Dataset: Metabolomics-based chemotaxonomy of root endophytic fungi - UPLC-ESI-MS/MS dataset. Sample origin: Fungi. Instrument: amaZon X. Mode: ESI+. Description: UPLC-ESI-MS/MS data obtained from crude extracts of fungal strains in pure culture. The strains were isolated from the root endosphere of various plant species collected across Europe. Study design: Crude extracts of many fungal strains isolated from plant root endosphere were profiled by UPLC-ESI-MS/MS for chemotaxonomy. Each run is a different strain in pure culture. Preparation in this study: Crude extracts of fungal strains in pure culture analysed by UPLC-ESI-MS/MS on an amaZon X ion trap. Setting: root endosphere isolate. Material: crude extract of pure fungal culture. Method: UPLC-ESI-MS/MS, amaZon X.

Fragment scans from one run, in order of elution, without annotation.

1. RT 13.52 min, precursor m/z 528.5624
147.0830 / 14; 161.0475 / 8; 173.0643 / 20; 189.0699 / 9; 214.9921 / 17; 239.1509 / 8; 248.9915 / 9; 268.1468 / 8; 271.2381 / 10; 281.2047 / 37; 282.1568 / 14; 295.1138 / 10; 297.1987 / 37; 312.0390 / 12; 323.2375 / 100; 324.1317 / 23; 328.2720 / 9; 375.1124 / 9; 376.1554 / 9; 379.2408 / 10; 392.1412 / 45; 392.8905 / 8; 393.1877 / 25; 406.2002 / 9; 418.1977 / 78; 419.1775 / 46; 420.1874 / 79; 421.2120 / 23; 422.2438 / 15; 471.2966 / 11; 483.2840 / 48; 484.2925 / 21; 489.3900 / 10; 509.3968 / 8; 510.2381 / 40; 511.2471 / 15

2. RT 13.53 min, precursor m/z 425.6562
189.0799 / 7; 197.1324 / 5; 239.1522 / 16; 255.1165 / 44; 256.0958 / 10; 265.1162 / 6; 281.1531 / 7; 282.1506 / 6; 283.1082 / 75; 284.1411 / 7; 285.1402 / 16; 291.0939 / 7; 293.2418 / 6; 297.1586 / 6; 299.1716 / 14; 301.2178 / 14; 302.0739 / 7; 309.1969 / 22; 310.1622 / 7; 313.1739 / 6; 323.2638 / 6; 327.2438 / 6; 337.1397 / 18; 355.1609 / 6; 363.2297 / 8; 364.2746 / 7; 365.1970 / 6; 379.2726 / 42; 380.1865 / 10; 381.3104 / 24; 383.3039 / 13; 397.2578 / 37; 398.2430 / 9; 407.2828 / 100; 408.2826 / 33; 409.2158 / 36

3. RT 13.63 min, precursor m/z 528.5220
147.0564 / 16; 173.0626 / 13; 174.1561 / 8; 175.1862 / 8; 185.1142 / 12; 197.0625 / 9; 213.0971 / 12; 215.1900 / 12; 256.2354 / 8; 273.2986 / 8; 281.1560 / 31; 283.1830 / 27; 295.3120 / 8; 297.2049 / 39; 305.0914 / 11; 323.2156 / 61; 324.1790 / 16; 327.1482 / 18; 392.2141 / 31; 393.1228 / 9; 394.1249 / 10; 402.1590 / 15; 406.2418 / 9; 416.1747 / 9; 418.1734 / 100; 419.1377 / 17; 420.1752 / 91; 421.2072 / 35; 422.1898 / 17; 483.2736 / 33; 493.2718 / 12; 509.3288 / 14; 510.1850 / 54; 510.4056 / 9; 511.1818 / 31; 512.3164 / 21

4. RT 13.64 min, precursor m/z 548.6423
280.1761 / 4; 282.2581 / 3; 292.2736 / 12; 293.2188 / 2; 294.2643 / 100; 295.2540 / 16; 298.2414 / 11; 300.2736 / 2; 529.2617 / 3; 530.4774 / 8; 531.5179 / 5

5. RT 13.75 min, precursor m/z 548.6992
150.1469 / 3; 223.0247 / 3; 264.2547 / 3; 265.2274 / 3; 280.2878 / 13; 281.3326 / 2; 282.2738 / 8; 292.2296 / 31; 293.1953 / 7; 294.2971 / 100; 295.2267 / 17; 296.2894 / 2; 298.2462 / 28; 299.1089 / 2; 300.2674 / 10; 318.3192 / 8; 335.1974 / 4; 338.3145 / 2; 370.2722 / 18; 370.7908 / 13; 371.3001 / 3; 398.2375 / 2; 419.2830 / 3; 446.3868 / 3; 474.2857 / 5; 475.4433 / 3; 487.3301 / 5; 488.5441 / 2; 491.4599 / 2; 511.1382 / 3; 529.4054 / 7; 530.5109 / 16; 531.1797 / 4; 531.5052 / 3; 532.4706 / 4

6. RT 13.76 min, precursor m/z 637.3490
279.7094 / 3; 281.1778 / 3; 303.2077 / 5; 321.1957 / 35; 322.1942 / 8; 335.1349 / 3; 337.1249 / 27; 337.8655 / 3; 339.2190 / 46; 340.2213 / 10; 349.1910 / 3; 449.2640 / 3; 463.3639 / 3; 479.3054 / 4; 485.1940 / 3; 491.3216 / 3; 508.3211 / 4; 553.1622 / 2; 581.4158 / 3; 592.3871 / 5; 599.3755 / 6; 601.3597 / 41; 602.3290 / 23; 603.2429 / 100; 604.2702 / 22; 605.2360 / 7; 617.3067 / 7; 618.2188 / 5; 618.4775 / 5; 619.4097 / 15; 620.2590 / 6; 621.3604 / 4; 627.5220 / 3; 632.4361 / 4; 635.1136 / 3; 635.3433 / 7

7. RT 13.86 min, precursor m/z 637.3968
221.0553 / 3; 309.3353 / 5; 321.2130 / 43; 322.2176 / 6; 337.1861 / 25; 338.0918 / 5; 339.2185 / 100; 340.2422 / 25; 341.1951 / 3; 359.2354 / 3; 366.2406 / 3; 426.1779 / 4; 479.3218 / 4; 493.3649 / 5; 517.0844 / 4; 525.2468 / 5; 558.2717 / 4; 570.1781 / 3; 573.3355 / 3; 574.4347 / 3; 577.4015 / 6; 590.4561 / 8; 591.2874 / 3; 591.4717 / 3; 599.4339 / 8; 600.1803 / 3; 601.4696 / 9; 602.4003 / 3; 603.3761 / 19; 604.2521 / 4; 617.3890 / 8; 618.4555 / 14; 619.3838 / 38; 619.5645 / 5; 620.4299 / 10; 628.7344 / 5

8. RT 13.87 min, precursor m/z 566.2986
196.1152 / 4; 239.9905 / 4; 277.1599 / 5; 296.3286 / 7; 324.3383 / 6; 341.2870 / 59; 342.2963 / 21; 359.1881 / 6; 362.2128 / 5; 367.2726 / 4; 385.7452 / 8; 386.2162 / 14; 386.6518 / 4; 387.2283 / 100; 387.7110 / 33; 388.1992 / 20; 388.8268 / 5; 415.0263 / 4; 433.2533 / 6; 434.2661 / 4; 435.2896 / 5; 465.1492 / 4; 486.2805 / 4; 493.0846 / 4; 507.2556 / 14; 508.2408 / 4; 520.2711 / 8; 532.3371 / 7; 534.3308 / 4; 546.1808 / 5; 546.5008 / 6; 547.2556 / 9; 548.2706 / 8; 549.2142 / 7; 549.4745 / 9; 556.7405 / 5

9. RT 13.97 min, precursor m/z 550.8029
265.2661 / 2; 266.2988 / 2; 282.3168 / 10; 283.2888 / 2; 294.2550 / 100; 295.2663 / 19; 300.2720 / 21; 301.2645 / 2; 532.4868 / 8

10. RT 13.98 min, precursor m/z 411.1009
161.0983 / 18; 187.1565 / 18; 191.0938 / 31; 199.1470 / 21; 201.1048 / 21; 229.1691 / 19; 231.1043 / 16; 239.1254 / 18; 243.0525 / 39; 251.1611 / 25; 255.2002 / 18; 257.1440 / 30; 267.1058 / 43; 269.1816 / 57; 271.0845 / 26; 283.1887 / 57; 284.1111 / 40; 285.1742 / 100; 286.2059 / 30; 287.1308 / 67; 309.1782 / 22; 313.2676 / 34; 321.1434 / 22; 325.1396 / 31; 339.2339 / 25; 341.2544 / 49; 353.2272 / 73; 355.1990 / 17; 365.3184 / 23; 381.2823 / 18; 383.1867 / 18; 391.2226 / 65; 392.2822 / 28; 393.1834 / 45; 393.3612 / 22; 394.2132 / 30

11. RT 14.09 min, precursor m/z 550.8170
265.2457 / 5; 280.1752 / 8; 280.3243 / 2; 281.3260 / 2; 282.3217 / 12; 283.2229 / 3; 294.2471 / 100; 295.2201 / 23; 296.2691 / 82; 297.2707 / 16; 298.2892 / 9; 299.3423 / 3; 300.2408 / 27; 301.1864 / 6; 336.1520 / 2; 368.1184 / 2; 378.4321 / 2; 394.2404 / 2; 476.3828 / 2; 507.3231 / 2; 514.5088 / 2; 515.6971 / 3; 524.4736 / 3; 531.4656 / 3; 532.3230 / 16; 532.5837 / 13; 533.3471 / 2; 533.5256 / 2; 534.3938 / 8

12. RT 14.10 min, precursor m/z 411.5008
161.1121 / 26; 173.1250 / 26; 175.1106 / 16; 187.0648 / 17; 191.0963 / 15; 199.0427 / 12; 205.0542 / 22; 213.0949 / 13; 217.0983 / 27; 227.0936 / 11; 229.2150 / 12; 231.0786 / 30; 251.1461 / 14; 259.1003 / 12; 267.1390 / 19; 269.1476 / 38; 270.2328 / 15; 271.1400 / 46; 283.1512 / 17; 285.1660 / 78; 286.1015 / 21; 287.1662 / 100; 288.1001 / 15; 299.2271 / 18; 309.1026 / 20; 313.1721 / 13; 323.2033 / 30; 327.2396 / 22; 341.1907 / 52; 342.2220 / 12; 353.3033 / 66; 354.2147 / 12; 355.3251 / 18; 393.2750 / 98; 394.2723 / 23; 395.2682 / 17

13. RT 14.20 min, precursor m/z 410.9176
133.1206 / 7; 175.0850 / 3; 187.1019 / 5; 189.0897 / 16; 191.0650 / 5; 203.0678 / 5; 215.0293 / 3; 217.0746 / 6; 229.0735 / 10; 243.1339 / 5; 245.1169 / 4; 251.0908 / 4; 257.1989 / 6; 267.1927 / 12; 269.0767 / 12; 279.2251 / 3; 283.1849 / 30; 284.2135 / 5; 285.1363 / 100; 286.1421 / 18; 287.1141 / 5; 297.1124 / 5; 311.2126 / 8; 313.1497 / 4; 321.1536 / 8; 323.2618 / 3; 325.1715 / 6; 339.2119 / 31; 340.1978 / 11; 341.1805 / 5; 353.1993 / 3; 381.2015 / 3; 391.2013 / 13; 392.2976 / 6; 393.2867 / 6; 394.2649 / 3

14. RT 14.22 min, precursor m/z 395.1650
134.1518 / 9; 171.0808 / 9; 185.1219 / 19; 199.0973 / 10; 201.0943 / 13; 209.1374 / 16; 213.0276 / 10; 227.2448 / 12; 241.2236 / 9; 245.1980 / 9; 249.0730 / 12; 251.1911 / 41; 267.2184 / 22; 268.1761 / 76; 269.1511 / 71; 271.1791 / 13; 283.1685 / 26; 291.2679 / 9; 293.1908 / 39; 297.1757 / 13; 299.2233 / 25; 309.1545 / 9; 311.1432 / 85; 313.2795 / 22; 322.1692 / 10; 323.2862 / 13; 324.3561 / 10; 325.2148 / 31; 335.2574 / 32; 348.2102 / 10; 349.2157 / 12; 365.2870 / 12; 375.2883 / 57; 376.2361 / 10; 377.2612 / 100; 378.2797 / 12

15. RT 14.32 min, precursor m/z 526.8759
270.2670 / 100; 271.2079 / 17; 282.2683 / 9; 300.2437 / 16; 490.4864 / 2; 508.4906 / 6; 509.5370 / 3

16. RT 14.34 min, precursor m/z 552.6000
282.3158 / 8; 296.2853 / 100; 297.3060 / 20; 298.1992 / 2; 300.2465 / 17; 301.2819 / 4; 534.4987 / 6; 535.5162 / 3

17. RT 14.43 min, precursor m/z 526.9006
256.1656 / 2; 270.2650 / 100; 271.2632 / 21; 282.2338 / 13; 283.3161 / 3; 297.3358 / 2; 300.2443 / 21; 301.2429 / 6; 327.0587 / 3; 327.2292 / 4; 418.1639 / 3; 433.1641 / 2; 484.2239 / 3; 507.5757 / 2; 508.1983 / 2; 508.4997 / 8; 509.2954 / 5; 509.5589 / 3; 510.1444 / 5; 510.3221 / 2

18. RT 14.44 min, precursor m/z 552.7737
282.2450 / 6; 295.2321 / 2; 296.2908 / 100; 297.2380 / 17; 298.3295 / 3; 300.3017 / 19; 301.3274 / 4; 309.3654 / 2; 371.1718 / 3; 533.3567 / 3; 534.5001 / 10; 535.5410 / 2

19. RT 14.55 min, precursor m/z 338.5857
109.1153 / 9; 111.1238 / 6; 121.1225 / 7; 123.1377 / 6; 125.0908 / 7; 135.1251 / 11; 136.1079 / 3; 137.1420 / 4; 142.0789 / 5; 149.0844 / 13; 151.1201 / 4; 163.1555 / 7; 167.0900 / 3; 170.1748 / 4; 177.1273 / 4; 179.2210 / 5; 184.1373 / 6; 190.9936 / 3; 191.1961 / 5; 193.1861 / 3; 198.1720 / 11; 205.1916 / 8; 207.1651 / 5; 212.2050 / 6; 219.2041 / 4; 226.1656 / 7; 240.2486 / 6; 247.2539 / 3; 254.2704 / 6; 268.2537 / 7; 269.1230 / 3; 282.2325 / 6; 303.2523 / 98; 304.2549 / 20; 321.2871 / 100; 322.3015 / 26

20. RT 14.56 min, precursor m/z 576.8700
241.1382 / 16; 245.1914 / 6; 255.1613 / 5; 271.2321 / 4; 277.2069 / 4; 280.2620 / 100; 281.2560 / 22; 282.2667 / 12; 298.2696 / 16; 299.2541 / 4; 309.1786 / 4; 310.2884 / 19; 322.2265 / 52; 323.2887 / 10; 326.2272 / 86; 327.1115 / 8; 360.1024 / 4; 393.2675 / 10; 405.0472 / 5; 405.2062 / 4; 447.3435 / 12; 462.4864 / 8; 474.2696 / 5; 489.2367 / 4; 514.4095 / 4; 518.3824 / 6; 530.4326 / 18; 531.4584 / 7; 533.4536 / 5; 544.2787 / 4; 545.4752 / 5; 557.4003 / 13; 558.4091 / 16; 559.3785 / 15; 559.5745 / 6; 560.4982 / 93

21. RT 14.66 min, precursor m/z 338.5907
105.0031 / 3; 109.1084 / 9; 123.0778 / 7; 125.1164 / 5; 135.1448 / 9; 137.1033 / 5; 139.0884 / 3; 142.1591 / 8; 149.1466 / 12; 156.1808 / 5; 163.1763 / 9; 164.1892 / 3; 165.1220 / 5; 167.0881 / 4; 170.1378 / 7; 177.1251 / 12; 191.1214 / 6; 193.1537 / 3; 205.1553 / 7; 209.1548 / 3; 212.1722 / 4; 219.2517 / 4; 220.0711 / 3; 221.2456 / 4; 223.2130 / 3; 226.2374 / 9; 233.1432 / 3; 237.2293 / 5; 240.1583 / 4; 247.2350 / 4; 254.2022 / 10; 268.2053 / 7; 303.2674 / 100; 304.2521 / 15; 321.3014 / 100; 322.3035 / 22

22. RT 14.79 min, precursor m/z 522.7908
182.0964 / 8; 210.1016 / 3; 240.0532 / 3; 244.0796 / 3; 270.3002 / 68; 271.2632 / 9; 283.0409 / 5; 283.2451 / 5; 294.2990 / 12; 296.1006 / 6; 296.3180 / 7; 296.6836 / 3; 297.2933 / 3; 298.3363 / 100; 300.0773 / 24; 309.1156 / 3; 333.3977 / 3; 340.2801 / 5; 375.3345 / 3; 406.3416 / 9; 411.3227 / 5; 412.1888 / 49; 422.3030 / 5; 452.2404 / 3; 460.2092 / 3; 463.2625 / 3; 475.4130 / 4; 476.3641 / 5; 479.2740 / 3; 480.4596 / 3; 489.3343 / 3; 503.3722 / 3; 504.3605 / 5; 505.2969 / 4; 506.3863 / 11; 512.1476 / 5

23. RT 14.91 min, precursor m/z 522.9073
227.1339 / 12; 265.1909 / 26; 270.3022 / 91; 271.2160 / 15; 277.2549 / 12; 283.1407 / 18; 296.2730 / 100; 297.2952 / 15; 298.2667 / 80; 299.1234 / 15; 299.3656 / 19; 300.1891 / 17; 327.1507 / 10; 341.3240 / 12; 350.4254 / 12; 351.2039 / 11; 352.1694 / 12; 387.2950 / 11; 391.2161 / 12; 394.3246 / 11; 398.1471 / 10; 446.3041 / 14; 451.4566 / 19; 455.3241 / 21; 464.2404 / 13; 471.4975 / 21; 479.3324 / 36; 487.2762 / 11; 488.3206 / 19; 493.3631 / 13; 494.4628 / 13; 495.5341 / 12; 502.9264 / 18; 504.3167 / 31; 505.2865 / 29; 507.2891 / 11

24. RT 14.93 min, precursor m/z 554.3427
264.2108 / 8; 270.2037 / 3; 280.2372 / 14; 281.2267 / 3; 282.2681 / 13; 296.3508 / 3; 298.3099 / 100; 299.3163 / 24; 300.2646 / 21; 301.2640 / 3; 310.2579 / 12; 311.2651 / 4; 313.2829 / 2; 326.2346 / 10; 327.2047 / 5; 337.2213 / 2; 359.2212 / 2; 367.2639 / 3; 485.3153 / 4; 508.2350 / 2; 508.5264 / 2; 534.4918 / 5; 535.0706 / 2; 535.4407 / 26; 536.4535 / 72; 536.6277 / 7; 537.4620 / 32; 538.4382 / 9; 544.1504 / 2; 552.5948 / 2

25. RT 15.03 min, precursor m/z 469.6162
132.9595 / 13; 218.8345 / 10; 221.1216 / 16; 228.1781 / 20; 230.1781 / 16; 243.1463 / 9; 246.1784 / 11; 250.8656 / 10; 254.9594 / 18; 259.2027 / 17; 270.2508 / 100; 272.3340 / 19; 283.0361 / 33; 297.3342 / 12; 305.3346 / 11; 321.1945 / 34; 325.2732 / 9; 334.2720 / 22; 337.0544 / 30; 338.3973 / 12; 340.1445 / 13; 342.1467 / 11; 348.9607 / 33; 352.2405 / 27; 355.1491 / 22; 377.6782 / 29; 384.2094 / 36; 392.6786 / 24; 413.2405 / 16; 423.3655 / 10; 425.3558 / 9; 450.2933 / 12; 451.3232 / 46; 452.4110 / 14; 453.2105 / 9; 456.3344 / 15

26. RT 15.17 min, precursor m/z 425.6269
189.1357 / 13; 195.0609 / 13; 196.1608 / 8; 206.9907 / 8; 211.1605 / 8; 213.0218 / 9; 215.1536 / 13; 217.1608 / 9; 233.1340 / 11; 239.1286 / 19; 245.0347 / 10; 281.1678 / 10; 282.2097 / 15; 285.2125 / 8; 293.0844 / 12; 301.1990 / 11; 302.1613 / 12; 312.0691 / 11; 313.3787 / 8; 315.0604 / 15; 356.2969 / 9; 363.2565 / 18; 365.2475 / 18; 367.2902 / 22; 368.2611 / 13; 369.1782 / 10; 378.1468 / 8; 381.2792 / 13; 383.3435 / 9; 390.1781 / 9; 392.3645 / 21; 406.2767 / 11; 406.9595 / 33; 407.2726 / 100; 408.2575 / 18; 409.2742 / 9

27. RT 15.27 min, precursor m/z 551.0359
241.2113 / 3; 272.0344 / 2; 280.2298 / 24; 282.2087 / 4; 294.3197 / 3; 296.1993 / 9; 298.2952 / 100; 299.3308 / 22; 300.2972 / 2; 326.2263 / 13; 343.1221 / 3; 379.2928 / 2; 392.1635 / 4; 393.1562 / 4; 419.3719 / 3; 474.9599 / 2; 493.2961 / 3; 503.1871 / 2; 506.4398 / 4; 531.3964 / 2; 532.7513 / 4; 533.2638 / 4; 534.3751 / 4; 534.6509 / 3; 536.6109 / 2; 549.4697 / 3

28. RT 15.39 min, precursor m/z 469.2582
185.1455 / 15; 217.1667 / 19; 239.0893 / 21; 240.9282 / 19; 268.0534 / 17; 283.1478 / 100; 284.0925 / 34; 298.8368 / 16; 300.1107 / 23; 311.0557 / 51; 312.1188 / 20; 320.1776 / 25; 325.0546 / 22; 337.1829 / 37; 341.1353 / 39; 355.0219 / 71; 356.0840 / 18; 357.2215 / 20; 384.1744 / 30; 385.2621 / 21; 389.3498 / 25; 391.1266 / 20; 393.3762 / 20; 399.2410 / 16; 408.3060 / 16; 418.6798 / 16; 424.8737 / 16; 432.2646 / 30; 433.2463 / 17; 435.3948 / 21; 440.3406 / 36; 450.3663 / 67; 450.9337 / 30; 451.3809 / 42; 452.2944 / 20; 452.5289 / 16

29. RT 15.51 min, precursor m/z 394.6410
134.0899 / 100; 135.1247 / 11; 252.1150 / 3; 282.1938 / 9; 322.2347 / 32; 323.2126 / 35; 324.2209 / 7

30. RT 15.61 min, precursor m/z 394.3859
134.1206 / 30; 135.1121 / 4; 171.0643 / 4; 199.0621 / 5; 201.1050 / 3; 211.1445 / 7; 213.1161 / 3; 225.0653 / 4; 226.1469 / 2; 227.0880 / 4; 249.1946 / 4; 251.1445 / 10; 252.2488 / 4; 253.1033 / 3; 265.2446 / 3; 267.1381 / 16; 268.1347 / 100; 269.1699 / 36; 270.1975 / 6; 282.1900 / 3; 283.1893 / 3; 295.2735 / 3; 297.2278 / 2; 298.2111 / 2; 305.1382 / 3; 308.1624 / 3; 309.2277 / 3; 322.2046 / 12; 323.1953 / 19; 324.1738 / 6; 333.1481 / 3; 335.2054 / 14; 336.2164 / 6; 375.3132 / 3

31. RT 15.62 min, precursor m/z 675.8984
218.1757 / 3; 242.9017 / 2; 263.0432 / 10; 285.0610 / 2; 336.1586 / 13; 337.0558 / 4; 350.0593 / 5; 407.2121 / 3; 419.1828 / 65; 420.1690 / 10; 463.2077 / 3; 481.2658 / 2; 526.2408 / 4; 541.3170 / 100; 542.3179 / 28; 543.3618 / 2; 550.2869 / 3; 563.2944 / 6; 564.4027 / 4; 653.7093 / 3; 655.4231 / 2; 657.4111 / 2; 658.2587 / 3

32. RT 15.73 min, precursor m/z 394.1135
119.1314 / 3; 134.1394 / 54; 135.1027 / 6; 162.1593 / 3; 171.0193 / 2; 195.0433 / 2; 197.1443 / 2; 199.0864 / 6; 211.1233 / 8; 213.0815 / 2; 225.0390 / 3; 227.0542 / 3; 239.0307 / 3; 249.1190 / 3; 251.1751 / 9; 252.0906 / 4; 253.0657 / 3; 265.2818 / 3; 267.1491 / 18; 268.1538 / 100; 269.1485 / 36; 270.1557 / 8; 282.2314 / 6; 283.1907 / 6; 291.1665 / 2; 297.2150 / 4; 308.2023 / 4; 309.2520 / 6; 322.2167 / 20; 323.2207 / 27; 324.1860 / 4; 335.2408 / 16; 336.2177 / 6; 337.2489 / 6; 347.2559 / 2; 375.2336 / 5

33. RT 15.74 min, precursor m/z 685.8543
203.0840 / 29; 330.9283 / 10; 355.0519 / 5; 405.1467 / 10; 428.9796 / 45; 430.7715 / 18; 443.2405 / 22; 477.9281 / 64; 493.4487 / 33; 495.2716 / 18; 512.3658 / 100; 515.3502 / 47; 537.3655 / 26; 557.4861 / 49; 575.6149 / 15; 597.4595 / 9; 612.2727 / 18; 613.1467 / 12; 615.4908 / 47; 616.6403 / 25; 626.4305 / 25; 632.5844 / 29; 637.5269 / 29; 640.1262 / 71; 640.3626 / 88; 641.1849 / 17; 641.4479 / 55; 641.9062 / 29; 645.3540 / 44; 646.4551 / 6; 647.6409 / 64; 648.4601 / 14; 651.4939 / 27; 655.2091 / 18; 660.8658 / 27; 669.2427 / 7

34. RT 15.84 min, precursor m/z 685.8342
196.0860 / 34; 214.0531 / 9; 303.1158 / 14; 317.1781 / 23; 343.8031 / 28; 354.9593 / 8; 375.1001 / 52; 389.2408 / 15; 419.1628 / 42; 452.4906 / 15; 472.4593 / 19; 473.3018 / 10; 483.1174 / 15; 489.1791 / 11; 489.3714 / 7; 497.9276 / 10; 515.4393 / 15; 527.3346 / 33; 528.1158 / 11; 552.2415 / 17; 615.4350 / 9; 616.6415 / 52; 619.3654 / 28; 621.4853 / 3; 629.2751 / 5; 639.9495 / 9; 640.2854 / 100; 640.6833 / 54; 641.4283 / 62; 649.4244 / 22; 666.8679 / 48; 667.1913 / 14; 667.4344 / 13; 668.1794 / 8; 669.5529 / 18; 683.3353 / 10

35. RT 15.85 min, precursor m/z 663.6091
336.0954 / 9; 449.2843 / 2; 495.2661 / 26; 496.2620 / 16; 497.2213 / 2; 549.2904 / 13; 551.3044 / 79; 552.2740 / 35; 553.2943 / 3; 607.3268 / 100; 608.3362 / 26

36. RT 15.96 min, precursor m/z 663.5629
218.1010 / 6; 236.1229 / 2; 336.1623 / 52; 337.1423 / 8; 354.2186 / 8; 405.2159 / 4; 449.2826 / 11; 450.2606 / 5; 451.2239 / 2; 481.2193 / 3; 489.4107 / 10; 490.4060 / 3; 495.2784 / 34; 496.2953 / 17; 549.2794 / 56; 550.2665 / 19; 551.2785 / 91; 552.2971 / 35; 553.2634 / 3; 607.3137 / 100; 608.2894 / 28

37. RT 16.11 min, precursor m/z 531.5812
195.1013 / 44; 251.1105 / 11; 273.1669 / 24; 292.1386 / 16; 313.2407 / 9; 329.1725 / 10; 344.7699 / 13; 345.1836 / 48; 346.1278 / 20; 349.1176 / 100; 350.0911 / 16; 359.0620 / 13; 391.3517 / 13; 399.1784 / 13; 419.9919 / 11; 430.8031 / 11; 432.2410 / 9; 438.2967 / 10; 439.2883 / 15; 443.4592 / 14; 461.2004 / 15; 473.2679 / 19; 485.0795 / 10; 486.2566 / 10; 487.3016 / 13; 490.4387 / 10; 500.1911 / 12; 505.2127 / 11; 511.5025 / 9; 512.3009 / 15; 512.7466 / 10; 513.1957 / 27; 514.3944 / 37; 515.3056 / 55; 529.3005 / 9; 529.6066 / 11

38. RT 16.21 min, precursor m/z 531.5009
177.0349 / 6; 195.0720 / 100; 196.0858 / 12; 215.2314 / 6; 217.1598 / 6; 227.0497 / 7; 241.0363 / 7; 244.1464 / 5; 251.0387 / 39; 252.0277 / 8; 253.1646 / 25; 292.1505 / 6; 317.1405 / 13; 321.1686 / 10; 325.3638 / 10; 337.2321 / 17; 338.2536 / 6; 349.1649 / 30; 350.0991 / 10; 359.1989 / 22; 360.2165 / 7; 387.2713 / 6; 408.3031 / 8; 418.1137 / 8; 421.3440 / 10; 439.3737 / 11; 475.3531 / 9; 487.4705 / 8; 499.3789 / 6; 511.4588 / 19; 512.4526 / 17; 513.0496 / 9; 513.3193 / 23; 514.4192 / 21; 515.3141 / 12; 529.3748 / 26

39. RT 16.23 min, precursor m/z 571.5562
163.0736 / 2; 175.0862 / 5; 176.8656 / 2; 217.0844 / 2; 234.2798 / 3; 235.0722 / 100; 236.1869 / 10; 247.2406 / 2; 269.1881 / 3; 283.0888 / 3; 291.1110 / 55; 292.0974 / 12; 293.0137 / 4; 295.1780 / 3; 297.1598 / 3; 312.1869 / 3; 315.1050 / 2; 328.1504 / 2; 337.2528 / 20; 359.1385 / 7; 371.1434 / 18; 372.1509 / 4; 384.2734 / 3; 385.2690 / 3; 399.2007 / 2; 429.2413 / 3; 442.1689 / 4; 513.2583 / 2; 525.1949 / 3; 527.5052 / 5; 543.3009 / 3; 551.5513 / 8; 552.4510 / 6; 553.2404 / 2; 554.3251 / 6; 555.5435 / 3

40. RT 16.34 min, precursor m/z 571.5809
163.0918 / 5; 222.1566 / 10; 235.0684 / 80; 236.1324 / 19; 283.2549 / 10; 291.0903 / 55; 292.1464 / 12; 309.2122 / 10; 314.2346 / 13; 319.2687 / 11; 327.0980 / 7; 329.1974 / 9; 332.2840 / 8; 337.3080 / 10; 359.2483 / 20; 371.1852 / 100; 372.1628 / 15; 435.4280 / 5; 443.2543 / 11; 458.5204 / 5; 499.3969 / 7; 508.2431 / 8; 512.5328 / 7; 513.3848 / 5; 516.3626 / 9; 525.2144 / 16; 527.3279 / 10; 534.3455 / 11; 540.8368 / 6; 552.5037 / 31; 553.1736 / 20; 553.4187 / 7; 554.4095 / 19; 555.4569 / 12; 555.8879 / 6; 569.5815 / 9
